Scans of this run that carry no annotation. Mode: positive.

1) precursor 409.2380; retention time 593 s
{97.1105/22, 99.0822/17, 105.0792/62, 125.1273/17, 127.0425/30, 133.1003/24, 153.0754/19, 197.0452/25, 209.1314/20, 210.1842/100, 221.1101/22, 222.1224/20, 227.2069/27, 282.2101/20, 349.2140/24, 366.2444/49, 369.2237/18, 369.2480/90}

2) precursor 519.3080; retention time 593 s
{135.0880/100, 249.0471/46, 279.1147/48, 280.2057/48, 283.1678/52, 298.2079/50, 319.2582/59, 345.1839/48, 346.1078/65, 359.1921/70, 379.1620/48, 420.2201/57, 421.2759/48, 437.1859/57, 439.3111/89, 439.7733/50, 502.2820/59, 517.7321/59}

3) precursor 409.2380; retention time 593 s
{78.0379/20, 109.0671/22, 111.1267/30, 117.0931/22, 127.0454/41, 177.1691/26, 197.1476/29, 210.1908/100, 211.1963/23, 214.1342/21, 225.1393/38, 247.2080/40, 263.1177/32, 271.1793/22, 300.0409/38, 305.1845/36, 368.1817/25, 369.1322/26}

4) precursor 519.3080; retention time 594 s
{115.0767/48, 117.0927/39, 249.1369/44, 328.1644/39, 347.1871/42, 352.2054/47, 360.2357/74, 364.9310/100, 373.1177/40, 381.1666/61, 387.1693/53, 431.2151/44, 454.4269/81, 460.1480/56, 461.3506/53, 478.2644/53, 502.3078/90, 510.3429/47}

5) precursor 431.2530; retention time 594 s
{147.1252/38, 167.1227/22, 205.1169/30, 234.1421/47, 235.1524/30, 259.1373/22, 267.0964/27, 269.1496/33, 301.1324/29, 304.3070/27, 345.2039/53, 346.2351/22, 349.1292/31, 349.1922/45, 390.2953/100, 390.3141/47, 391.1961/49, 413.2930/30}

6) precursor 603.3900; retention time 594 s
{150.0314/26, 179.1172/32, 243.1047/38, 321.1927/30, 327.2497/33, 328.1583/100, 351.7408/26, 371.2329/25, 415.2443/25, 431.7908/94, 470.1947/31, 473.2587/39, 514.2800/30, 516.6788/30, 533.3393/25, 563.2125/38, 563.3126/42, 567.3115/25}

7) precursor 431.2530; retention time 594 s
{138.0246/37, 161.0038/43, 165.1239/37, 184.8838/35, 188.0473/100, 209.1256/83, 223.1416/55, 234.2114/45, 284.1158/34, 291.8887/45, 297.0452/34, 331.1678/35, 351.2337/51, 371.1727/38, 390.1010/37, 390.2145/38, 414.2073/43, 424.2339/35}

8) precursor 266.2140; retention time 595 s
{95.0486/42, 98.0592/29, 98.9858/100, 98.9928/47, 109.0990/79, 145.1005/29, 155.9717/40, 156.8883/27, 179.1798/30, 184.1721/45, 209.0914/27, 224.0567/52, 231.0782/38, 236.1425/44, 237.0560/28, 238.1581/65, 249.1122/44, 252.1541/91}

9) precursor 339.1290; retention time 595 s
{129.1276/27, 142.9369/70, 142.9476/100, 144.9873/27, 179.0714/27, 190.0449/28, 205.1037/59, 221.0491/29, 225.0755/39, 226.0912/28, 232.2057/43, 238.1096/77, 239.0927/54, 271.1638/28, 280.1616/33, 283.1135/32, 283.2193/29, 323.1899/28}

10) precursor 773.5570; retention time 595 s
{59.0485/32, 99.0910/16, 115.0700/7, 117.0887/53, 117.0950/75, 157.1246/9, 175.1352/100, 217.1861/6, 233.1721/51, 291.2110/10, 339.1543/7, 339.1679/16, 349.2665/30, 367.2793/8, 466.1963/6, 473.1425/6, 626.8578/7, 727.0667/7}

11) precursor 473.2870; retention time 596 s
{115.9656/100, 129.0950/13, 195.9256/52, 196.8889/24, 199.0612/17, 227.1043/21, 239.1414/32, 258.0865/14, 269.1406/53, 295.0753/22, 343.1495/15, 351.1095/21, 390.1919/16, 391.1945/38, 392.2032/13, 415.3064/39, 433.2066/14, 457.2476/22}

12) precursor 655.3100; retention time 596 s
{142.9397/10, 211.1338/3, 227.0774/2, 262.8836/2, 319.2402/3, 339.1538/100, 339.1688/70, 340.1587/12, 359.1832/2, 412.3712/4, 497.8217/2, 515.3076/3, 531.2642/4, 616.8588/4, 637.3604/2}

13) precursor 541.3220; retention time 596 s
{94.0744/48, 117.0980/54, 129.0567/73, 148.0736/46, 189.1703/50, 193.0934/65, 249.0215/48, 300.8399/52, 317.1895/48, 326.0564/58, 330.2403/100, 407.2502/71, 436.2808/52, 438.0348/56, 453.7591/67, 474.6574/46, 497.2362/46, 500.0104/58}

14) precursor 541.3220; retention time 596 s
{89.0692/77, 117.0922/46, 138.0883/49, 224.2381/42, 253.1920/58, 265.0933/44, 330.1985/74, 340.1529/47, 341.1405/44, 387.1539/65, 390.1703/47, 392.1364/42, 413.3007/60, 447.3369/53, 484.1467/47, 502.2290/44, 502.4725/51, 509.5247/100}

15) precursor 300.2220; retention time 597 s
{71.0903/74, 81.0705/43, 133.1039/100, 173.1085/40, 183.0883/36, 186.1295/36, 198.0495/41, 201.1401/40, 217.1056/41, 222.0858/55, 228.1771/41, 229.1229/38, 232.1705/38, 256.1664/62, 260.1971/66, 282.1310/40, 284.1532/57, 286.0455/57}

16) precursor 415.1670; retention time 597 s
{55.0511/33, 121.0980/39, 149.1289/39, 175.0729/38, 222.8850/100, 225.0793/38, 236.1613/58, 258.1519/83, 261.1005/34, 263.1057/48, 301.2136/61, 333.1461/47, 334.1972/47, 355.1202/59, 371.1431/62, 375.1716/34, 375.2294/95, 391.7415/42}

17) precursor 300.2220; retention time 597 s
{90.0465/96, 95.0831/44, 109.0996/42, 138.1398/44, 150.0007/68, 156.0943/64, 172.9646/50, 175.1186/68, 205.1399/78, 210.1019/78, 213.1304/100, 215.1805/44, 216.1810/52, 244.2124/74, 258.0669/46, 264.1853/50, 282.0528/62, 286.1695/48}

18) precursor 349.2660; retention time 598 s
{57.0682/9, 89.0615/100, 164.1263/10, 175.1245/9, 181.0486/13, 198.1433/15, 259.2302/17, 266.2110/9, 271.1527/10, 274.0927/9, 300.2020/18, 308.2123/21, 308.2390/9, 308.2616/11, 309.2057/14, 317.1482/10, 331.1955/27, 332.1801/9}

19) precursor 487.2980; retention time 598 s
{365.1466/100, 406.1779/4, 470.4191/2}

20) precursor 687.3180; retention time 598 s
{287.1679/5, 339.1569/34, 340.1706/11, 371.1627/100, 372.1222/3, 372.1675/17, 373.1641/3, 394.8546/3, 464.2363/3, 469.1660/3, 491.0981/6, 491.1190/5, 503.9232/6, 570.9371/3, 605.3777/12, 608.1324/7, 624.3325/3, 671.5091/7}

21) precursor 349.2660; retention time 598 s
{87.0457/37, 89.0610/94, 109.0703/35, 109.1047/40, 133.0865/89, 153.0284/39, 177.0934/37, 177.1189/37, 196.1286/35, 215.1455/40, 220.8717/43, 223.0984/53, 277.1767/57, 309.2352/88, 312.2713/45, 333.1505/45, 347.3626/36, 349.2640/100}

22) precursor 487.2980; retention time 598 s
{365.1456/100, 383.1615/7, 406.1718/4}

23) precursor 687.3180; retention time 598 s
{164.9359/2, 289.1187/2, 339.1579/32, 371.1075/5, 371.1631/100, 372.1569/2, 372.1738/5, 372.1912/3, 456.9937/3, 492.1209/3, 536.1661/3, 560.0739/3, 565.8014/3, 605.3649/4, 614.1597/5}

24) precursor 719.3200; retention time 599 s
{155.0357/8, 238.0803/10, 282.8059/8, 299.1098/15, 357.1859/7, 371.1033/7, 371.1657/100, 371.2751/8, 374.8633/7, 390.3114/14, 401.1655/9, 459.2884/7, 493.0751/7, 534.6787/7, 536.2271/10, 675.4307/11, 677.2850/20, 677.7424/8}

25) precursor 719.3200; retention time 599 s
{59.0699/6, 163.1142/12, 184.0803/6, 371.1646/100, 372.1577/10, 372.1790/8, 373.1777/5, 415.2323/6, 421.2704/5, 524.2388/11, 556.3020/9, 625.2291/6, 634.2534/6, 643.0033/5, 658.2435/5, 677.2564/10, 679.3707/6, 679.4804/7}

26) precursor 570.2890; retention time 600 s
{89.0609/2, 133.0876/2, 227.2015/100, 228.2063/21, 339.1557/2, 411.3111/4, 505.0925/2}

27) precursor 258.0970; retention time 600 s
{131.0592/6, 132.0815/6, 133.0633/8, 148.0525/6, 152.0373/6, 160.1262/11, 185.0990/6, 194.0823/9, 202.0750/10, 213.1496/10, 216.0890/17, 216.0963/10, 218.0283/8, 230.1013/11, 242.1012/12, 243.1096/100, 244.1075/29, 258.0965/6}

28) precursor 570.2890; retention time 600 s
{133.0849/6, 227.2008/100, 228.2020/6, 228.2156/5}

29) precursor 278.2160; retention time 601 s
{81.0704/3, 95.0870/3, 123.1184/3, 173.0521/8, 201.0462/100, 235.1381/3, 263.0834/2}

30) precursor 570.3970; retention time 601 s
{133.0836/2, 177.1181/3, 227.2005/100, 228.2043/11, 372.1743/2, 397.2207/3}

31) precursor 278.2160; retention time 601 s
{95.0483/2, 107.0878/2, 109.1029/2, 154.0861/3, 173.0483/2, 201.0457/100, 235.1338/3}

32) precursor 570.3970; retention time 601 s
{133.0875/5, 227.2009/100, 228.1995/5, 228.2115/5}

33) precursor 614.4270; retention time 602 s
{133.0878/6, 227.2012/100, 228.2010/6, 228.2186/4, 371.1657/3}

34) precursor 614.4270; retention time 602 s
{133.0840/5, 227.2017/100, 228.2039/26, 228.2164/10, 249.1078/2, 371.1617/3, 597.4188/2, 604.6042/2}

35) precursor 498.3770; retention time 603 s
{85.1022/7, 87.0428/11, 88.0533/11, 89.0587/52, 131.0700/11, 133.0877/100, 155.1768/10, 155.1837/7, 177.0927/8, 210.0192/8, 231.1720/7, 243.2322/17, 372.1725/26, 377.1938/7, 377.2106/19, 378.2062/15, 457.2617/7, 481.3962/9}

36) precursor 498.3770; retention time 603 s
{85.1036/7, 89.0548/17, 89.0609/67, 89.0708/11, 133.0883/100, 134.0944/7, 177.1098/12, 177.1188/16, 205.0710/7, 223.1379/6, 228.0177/7, 239.1440/6, 243.2314/15, 287.2664/7, 327.2032/9, 377.2008/7, 429.2170/7, 481.3758/23}

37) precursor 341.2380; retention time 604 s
{93.0583/21, 109.1054/23, 121.0835/17, 133.0997/61, 133.1067/40, 159.1112/35, 159.1204/49, 165.0766/18, 213.0803/27, 242.0336/21, 252.1781/22, 260.1670/20, 282.9910/21, 300.2277/85, 300.2406/24, 301.0825/100, 324.2734/59, 338.9125/24}

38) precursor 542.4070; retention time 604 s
{85.1025/24, 89.0581/46, 133.0818/52, 133.0897/100, 152.1080/17, 155.1900/13, 177.1158/21, 199.2044/14, 221.1374/18, 243.2323/76, 287.1718/14, 371.1683/39, 463.3001/53, 463.3156/58, 464.3165/32, 501.2797/18, 526.3053/17, 526.3992/13}

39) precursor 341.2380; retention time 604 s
{111.0076/24, 133.1039/29, 173.1272/42, 173.1438/27, 203.1055/28, 209.0034/29, 211.1203/51, 217.1295/59, 227.0981/64, 236.1086/29, 253.0987/28, 255.2117/33, 267.1261/33, 285.2562/26, 300.2394/66, 301.0780/100, 301.0979/37, 326.1199/30}

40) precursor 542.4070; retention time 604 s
{71.0860/10, 71.0899/14, 86.1098/11, 89.0618/91, 100.1243/11, 133.0853/79, 133.0929/48, 177.1104/100, 243.2357/22, 287.2564/11, 327.1964/10, 349.2692/10, 371.1678/57, 371.2197/15, 372.1821/14, 443.8092/10, 463.2886/11, 463.3086/50}

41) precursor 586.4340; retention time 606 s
{87.0507/14, 89.0608/100, 97.1014/36, 117.1011/12, 131.0796/17, 133.0874/74, 134.0969/15, 155.1914/20, 177.1122/20, 178.1090/12, 199.1997/15, 225.1290/11, 243.2329/28, 255.2416/22, 437.3475/14, 481.3840/22, 507.3321/13, 570.4266/11}

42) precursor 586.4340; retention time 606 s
{87.0550/7, 89.0586/32, 131.0678/7, 133.0878/100, 134.0840/8, 155.1992/7, 177.1108/22, 221.1385/18, 243.2431/16, 253.1042/8, 313.3306/17, 335.1512/15, 353.1771/7, 398.4758/12, 416.2505/12, 434.2403/12, 530.0898/11, 545.2415/8}

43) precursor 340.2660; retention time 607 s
{109.1013/41, 110.1125/42, 172.9918/25, 181.0979/25, 194.1244/25, 200.0689/100, 201.0735/26, 211.9124/24, 213.0767/25, 230.1259/25, 233.2227/26, 255.1242/26, 267.1416/46, 285.7172/28, 291.1296/28, 296.2382/44, 298.3438/25, 300.2332/60}

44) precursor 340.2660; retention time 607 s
{81.0698/21, 98.0687/31, 169.0986/25, 211.1607/27, 221.1210/35, 229.1647/39, 238.1666/20, 239.0901/32, 254.2045/100, 270.2288/27, 295.1280/23, 298.2248/22, 299.2421/21, 304.1435/21, 307.1902/22, 309.0691/23, 322.2531/24, 324.1065/44}

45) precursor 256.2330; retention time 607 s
{88.0792/34, 100.0842/3, 102.0932/6, 104.9450/5, 107.0889/7, 133.0981/5, 133.1035/9, 143.0900/4, 151.0728/5, 161.1233/7, 162.0986/4, 172.1711/100, 173.0013/4, 173.1661/6, 186.1855/6, 203.0853/3, 211.1499/3, 227.0731/3}

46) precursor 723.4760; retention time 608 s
{198.9752/49, 210.0844/35, 275.1783/44, 319.2137/70, 339.2162/48, 386.2691/38, 408.2007/35, 415.2316/100, 488.0847/70, 503.2508/38, 543.2572/44, 547.2385/35, 624.3664/41, 637.3720/75, 676.6458/35, 677.3939/73, 683.1851/38, 691.8019/35}

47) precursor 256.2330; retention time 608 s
{71.0482/2, 83.0857/4, 88.0722/5, 88.0797/14, 91.0573/2, 102.0953/14, 102.1269/5, 114.0965/4, 131.0844/4, 132.1038/6, 144.0877/5, 158.1574/5, 159.1061/5, 172.1709/100, 172.9909/3, 173.1753/9, 197.1025/3, 240.0709/6}

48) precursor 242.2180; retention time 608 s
{57.0701/8, 84.9618/7, 88.0757/7, 98.0954/7, 102.0932/100, 109.1037/7, 114.9596/7, 116.1058/22, 116.1118/20, 117.1126/7, 119.0888/7, 131.9671/12, 137.0571/9, 151.1106/12, 161.0201/8, 186.0906/8, 199.1262/10, 227.0845/9}

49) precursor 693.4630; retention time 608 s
{80.9478/40, 288.1000/40, 321.1698/35, 381.1443/68, 428.3582/49, 440.3142/72, 459.2324/37, 483.2013/49, 505.1815/84, 510.2531/46, 548.2286/35, 570.2665/42, 592.0902/37, 611.0847/35, 613.1835/46, 635.4084/100, 639.3099/58, 654.3980/39}

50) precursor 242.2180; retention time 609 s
{55.0557/40, 57.0714/21, 71.0550/19, 88.0748/17, 96.0831/16, 99.1153/17, 102.0929/100, 114.9541/16, 116.1065/89, 144.1355/22, 160.9560/17, 181.0794/19, 182.1543/35, 201.0790/17, 206.2480/20, 227.0769/19, 228.1169/24, 228.1364/17}

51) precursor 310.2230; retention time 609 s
{95.0865/26, 105.0710/22, 107.0882/37, 139.9870/22, 149.1322/27, 161.1291/37, 199.0013/22, 200.1071/35, 202.0787/77, 225.1492/20, 234.2319/27, 251.0933/54, 261.2627/18, 265.1077/39, 267.1989/28, 293.2172/33, 294.1396/24, 310.2234/100}

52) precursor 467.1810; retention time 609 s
{116.9338/13, 156.0141/15, 198.9676/38, 242.9573/88, 267.1230/21, 271.2137/49, 284.2123/26, 290.2383/19, 311.0872/69, 312.0895/15, 314.2760/15, 355.0802/100, 355.0997/28, 356.0987/25, 385.1642/15, 385.1876/14, 426.2447/22, 427.2619/13}

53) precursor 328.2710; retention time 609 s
{89.0267/42, 123.1122/36, 135.1064/48, 149.0397/43, 175.1515/57, 187.1108/67, 209.1364/64, 213.1332/41, 229.1058/67, 241.1676/87, 259.1514/35, 264.1729/51, 268.2155/39, 282.3089/38, 287.2374/78, 294.1932/100, 298.2631/72, 328.2703/72}

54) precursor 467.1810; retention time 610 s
{133.0935/18, 135.1026/14, 162.9840/17, 198.9572/20, 198.9653/56, 242.9499/36, 242.9602/18, 243.9550/17, 311.0887/23, 311.1014/24, 332.3023/15, 355.0750/100, 355.0893/82, 356.0758/29, 372.1044/26, 414.2918/14, 424.2841/25, 438.7763/13}

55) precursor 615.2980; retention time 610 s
{132.0845/55, 140.0374/70, 155.0084/62, 201.1971/59, 210.0832/59, 226.9495/47, 264.9296/51, 301.0700/40, 309.1100/45, 461.1227/40, 471.6799/40, 476.2797/40, 490.4487/43, 515.2676/42, 597.3350/100, 598.3469/42, 599.3098/47, 611.9681/42}

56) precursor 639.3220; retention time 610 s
{138.0685/44, 143.0995/100, 209.1201/42, 217.0704/42, 291.2235/44, 337.2001/44, 341.1916/42, 403.1250/50, 423.8743/42, 433.2275/90, 467.2259/81, 536.2716/83, 540.2351/42, 541.8284/92, 574.7644/48, 581.0000/42, 596.2358/50, 622.2148/50}

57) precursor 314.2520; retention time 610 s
{57.0750/9, 84.9650/14, 117.0774/18, 122.0627/9, 128.0276/8, 149.0319/8, 157.0697/12, 160.1151/24, 169.1056/10, 226.0743/8, 239.0938/12, 241.0855/9, 256.1997/10, 257.2265/8, 259.2395/8, 297.2411/10, 300.0853/12, 314.2483/100}

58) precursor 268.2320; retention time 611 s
{58.0752/4, 68.0563/5, 83.0481/5, 98.9744/4, 98.9814/6, 98.9862/6, 109.0990/8, 133.1002/4, 140.9863/4, 171.0798/6, 185.1247/8, 186.1862/100, 187.2005/6, 191.0324/4, 197.0937/4, 213.1328/10, 227.0783/4, 263.1444/5}

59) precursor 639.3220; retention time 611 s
{268.7230/100, 351.2476/39, 373.0948/53, 381.3975/47, 401.2687/40, 422.3589/55, 493.2878/39, 495.2357/36, 513.1986/45, 517.0300/48, 524.6385/39, 557.0332/42, 578.4519/36, 596.3389/45, 598.3348/47, 601.3483/55, 620.6563/42, 621.4636/36}

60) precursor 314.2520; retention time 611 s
{81.0712/12, 134.0967/9, 139.0145/11, 147.0838/12, 174.1206/9, 200.1514/18, 201.1284/11, 217.1370/10, 243.1982/16, 254.1958/9, 256.1243/11, 256.9490/11, 269.1233/11, 273.2353/9, 284.2507/14, 295.0451/10, 296.2447/16, 314.2519/100}

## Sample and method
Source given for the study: cover crops
Preparation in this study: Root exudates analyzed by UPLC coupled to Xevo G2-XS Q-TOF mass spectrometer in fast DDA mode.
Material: root exudate
Project: CoverCrop RootExudates LCMS/MS DDA
